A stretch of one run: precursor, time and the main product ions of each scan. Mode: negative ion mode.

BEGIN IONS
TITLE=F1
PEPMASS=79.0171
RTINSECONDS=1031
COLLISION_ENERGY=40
77.0141 31
75.9857 4
64.0060 100
59.5612 4
55.6869 3
50.0028 4
END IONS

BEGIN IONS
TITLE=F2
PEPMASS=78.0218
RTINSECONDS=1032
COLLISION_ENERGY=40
64.0060 100
61.0677 25
59.9847 38
50.1586 24
END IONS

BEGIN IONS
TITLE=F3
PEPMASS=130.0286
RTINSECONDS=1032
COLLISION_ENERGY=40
130.0287 92
103.0303 32
103.0173 81
90.0095 20
89.0145 100
65.0140 93
END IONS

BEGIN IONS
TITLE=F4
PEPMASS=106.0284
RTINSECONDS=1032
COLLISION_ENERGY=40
79.0297 100
65.9980 25
65.0141 74
64.0187 21
END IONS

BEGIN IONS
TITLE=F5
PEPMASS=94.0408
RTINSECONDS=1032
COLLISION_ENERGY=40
67.0295 24
66.0173 38
65.9980 58
65.0138 100
62.0498 9
END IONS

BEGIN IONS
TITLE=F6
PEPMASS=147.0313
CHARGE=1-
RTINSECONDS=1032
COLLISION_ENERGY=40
108.8396 83
102.1662 85
78.1112 77
74.5896 100
END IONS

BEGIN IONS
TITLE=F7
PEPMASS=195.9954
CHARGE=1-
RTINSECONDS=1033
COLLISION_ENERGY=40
188.1348 100
93.1133 89
83.8797 86
66.0808 91
END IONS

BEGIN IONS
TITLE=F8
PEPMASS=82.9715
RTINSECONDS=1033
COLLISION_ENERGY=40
65.9977 100
55.9118 97
END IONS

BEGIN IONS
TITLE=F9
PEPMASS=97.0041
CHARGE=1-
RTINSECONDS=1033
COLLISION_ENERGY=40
97.0044 100
69.0086 14
60.7360 14
52.1201 14
END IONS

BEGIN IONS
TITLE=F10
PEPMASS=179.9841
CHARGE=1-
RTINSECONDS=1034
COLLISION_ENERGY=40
113.9927 100
106.5094 91
88.5793 91
74.2507 96
70.7116 93
51.7686 93
END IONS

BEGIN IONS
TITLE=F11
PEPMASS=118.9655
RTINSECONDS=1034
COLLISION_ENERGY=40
118.9658 100
92.0250 7
91.0299 6
72.9721 28
END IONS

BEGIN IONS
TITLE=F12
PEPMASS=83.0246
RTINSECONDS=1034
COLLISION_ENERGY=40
83.0246 100
73.3869 5
END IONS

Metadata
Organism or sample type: Canis lupus familiaris
Instrument: Thermo Q Exactive Orbitrap
Run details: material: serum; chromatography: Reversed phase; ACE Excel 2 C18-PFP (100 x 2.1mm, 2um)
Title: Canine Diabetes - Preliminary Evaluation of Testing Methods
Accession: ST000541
